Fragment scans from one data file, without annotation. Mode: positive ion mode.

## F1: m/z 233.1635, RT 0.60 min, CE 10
117.0853: 100.0

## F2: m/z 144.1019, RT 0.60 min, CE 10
144.1019: 100.0

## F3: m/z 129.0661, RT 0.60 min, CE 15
83.0606: 100.0
129.0660: 86.1

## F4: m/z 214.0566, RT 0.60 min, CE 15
214.0567: 100.0
168.1136: 3.8

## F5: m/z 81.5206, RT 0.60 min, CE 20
71.0292: 100.0
56.9652: 92.2
62.0241: 3.7
60.9580: 3.4
58.9981: 2.6
72.0281: 2.1

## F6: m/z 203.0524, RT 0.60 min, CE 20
203.0529: 100.0
84.0807: 9.1
70.0287: 6.5
183.9659: 6.0
179.2056: 5.9
88.1139: 5.7
112.9269: 5.6
89.0397: 3.8
53.0689: 3.5

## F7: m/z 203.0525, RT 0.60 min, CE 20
203.0527: 100.0
178.2280: 10.3
139.0452: 4.3
192.7762: 4.2
64.0865: 4.1
155.1985: 3.8
52.0673: 3.8

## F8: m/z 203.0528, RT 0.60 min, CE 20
203.0527: 100.0
84.0807: 4.5
178.2257: 3.6
109.9195: 3.3
131.1145: 3.3
88.0739: 3.2

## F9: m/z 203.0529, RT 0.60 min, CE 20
203.0528: 100.0
132.0654: 9.1
88.9925: 6.4
197.1799: 6.1
120.1071: 3.3

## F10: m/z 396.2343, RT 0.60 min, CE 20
114.0665: 100.0

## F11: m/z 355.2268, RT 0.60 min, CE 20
117.0852: 100.0

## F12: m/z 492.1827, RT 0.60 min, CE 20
132.0769: 100.0
263.1464: 47.0
379.0851: 19.6
379.0268: 7.7
154.0591: 6.5
160.0370: 6.1
152.0222: 5.9
170.0329: 5.0
361.9930: 4.3
372.0511: 4.0
201.9897: 3.6
161.0403: 3.3
136.0480: 2.7
378.0236: 2.4
202.9937: 2.3
354.0773: 2.3
192.0144: 2.2
316.0515: 2.1

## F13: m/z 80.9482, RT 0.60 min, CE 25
80.9482: 100.0
54.0341: 23.5
53.0389: 3.1
52.0183: 1.0
56.9649: 0.9

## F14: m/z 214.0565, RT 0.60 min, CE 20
214.0565: 100.0
168.1135: 1.6
117.9878: 1.5
147.0769: 0.6
62.9819: 0.6

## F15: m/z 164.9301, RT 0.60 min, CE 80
62.9819: 100.0
79.0415: 2.9
96.0445: 2.8
91.1272: 2.8

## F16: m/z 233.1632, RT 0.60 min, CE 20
117.0853: 100.0

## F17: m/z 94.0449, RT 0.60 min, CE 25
71.0292: 100.0
80.0343: 10.8
62.0241: 9.4
82.0137: 2.6

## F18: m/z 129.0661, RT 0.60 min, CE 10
129.0662: 100.0
83.0607: 41.9

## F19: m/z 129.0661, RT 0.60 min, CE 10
129.0662: 100.0
83.0606: 45.2

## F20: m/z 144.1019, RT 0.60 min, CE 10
144.1020: 100.0

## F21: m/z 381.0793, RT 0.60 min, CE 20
381.0795: 100.0
219.0478: 6.7
164.9207: 3.0
282.8525: 2.7
136.0483: 2.5
205.0684: 2.3
140.0431: 2.2
245.0746: 2.0
301.0553: 2.0
114.0663: 1.9
169.9861: 1.8
220.0307: 1.6
141.0465: 1.6
261.1185: 1.6
235.0827: 1.5
261.0484: 1.5
203.0528: 1.5
285.9737: 1.3
184.0946: 1.1
158.9221: 1.1
283.0451: 1.1
289.0065: 1.0
205.0571: 1.0
139.0671: 0.5

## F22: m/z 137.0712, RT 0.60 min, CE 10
137.0711: 100.0

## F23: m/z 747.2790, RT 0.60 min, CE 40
114.0664: 100.0

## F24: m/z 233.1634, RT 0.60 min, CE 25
117.0854: 100.0
125.0713: 3.9

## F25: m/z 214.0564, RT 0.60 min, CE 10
214.0564: 100.0
213.1467: 0.7
214.0061: 0.7

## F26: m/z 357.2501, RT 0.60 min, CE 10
357.2500: 100.0
229.1550: 0.5
136.0484: 0.5
244.0796: 0.5

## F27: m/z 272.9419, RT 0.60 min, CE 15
90.9764: 100.0
204.9553: 19.2
118.9708: 2.6

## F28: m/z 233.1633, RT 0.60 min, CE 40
117.0853: 100.0
84.0811: 2.1
125.0713: 2.1

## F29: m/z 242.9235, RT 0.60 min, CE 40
219.9828: 100.0
218.9819: 79.9
106.9501: 59.2
191.9880: 54.6
190.9872: 48.9
90.9764: 11.6
162.9924: 9.0
201.9722: 8.9
163.9932: 8.8
200.9713: 7.5
134.9979: 7.3
135.9987: 5.6
172.9768: 3.3
153.0082: 3.0
62.9820: 2.7
173.9777: 2.3
154.0090: 2.1
132.9687: 2.0

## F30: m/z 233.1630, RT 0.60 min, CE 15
117.0852: 100.0
215.1028: 3.5
125.0712: 2.4

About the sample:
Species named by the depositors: Homo sapiens
Study: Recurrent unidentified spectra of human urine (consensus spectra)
